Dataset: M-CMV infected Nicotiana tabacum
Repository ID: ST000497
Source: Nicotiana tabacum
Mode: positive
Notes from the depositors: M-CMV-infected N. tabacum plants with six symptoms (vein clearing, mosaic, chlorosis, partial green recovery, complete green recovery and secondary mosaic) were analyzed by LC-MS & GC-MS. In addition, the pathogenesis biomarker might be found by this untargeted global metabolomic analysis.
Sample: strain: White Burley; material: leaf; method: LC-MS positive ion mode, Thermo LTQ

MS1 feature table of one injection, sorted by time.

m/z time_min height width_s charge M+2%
844.5 5.54 1.9e4 3 - -
847.6 5.54 1.6e4 10 - -
127.2 5.54 1.4e4 8 - -
836.5 5.54 1.3e4 8 - -
650.1 5.54 3.9e4 3 1 -
552.6 5.54 2.9e4 2 - -
817.8 5.54 2.0e4 4 - -
685.6 5.54 1.4e4 7 - -
837.3 5.55 7.0e4 3 1 -
746.9 5.55 5.4e4 3 - -
343.4 5.55 1.6e4 7 - -
288.3 5.56 2.2e4 8 - -
430.5 5.56 1.8e4 4 - -
513.7 5.56 1.6e4 3 - -
716.5 5.57 4.7e4 5 1 -
508.6 5.57 3.1e4 3 1 -
429.5 5.57 2.5e4 4 - -
905.7 5.57 3.0e4 5 - -
340.6 5.57 2.9e4 3 - -
341.6 5.57 2.5e4 3 - -
226.4 5.57 1.7e4 6 - -
469.6 5.57 1.7e4 5 - -
649.7 5.57 1.6e4 10 - -
470.7 5.57 1.5e4 4 - -
325.4 5.58 3.7e4 2 - -
105.2 5.58 3.2e4 7 - -
320.3 5.58 2.9e4 3 - -
299.3 5.58 2.4e4 4 - -
421.6 5.58 1.4e4 5 - -
760.3 5.59 6.5e4 3 - -
464.4 5.59 3.3e4 3 1 -
932.7 5.59 2.4e4 2 - -
610.3 5.59 1.9e4 8 - -
292.3 5.59 1.7e4 4 - -
878.5 5.59 1.6e4 6 - -
818.0 5.59 1.5e4 3 - -
664.2 5.59 1.4e4 4 - -
420.4 5.59 2.9e4 2 - -
907.0 5.59 2.6e4 3 - -
828.4 5.59 1.8e4 5 - -
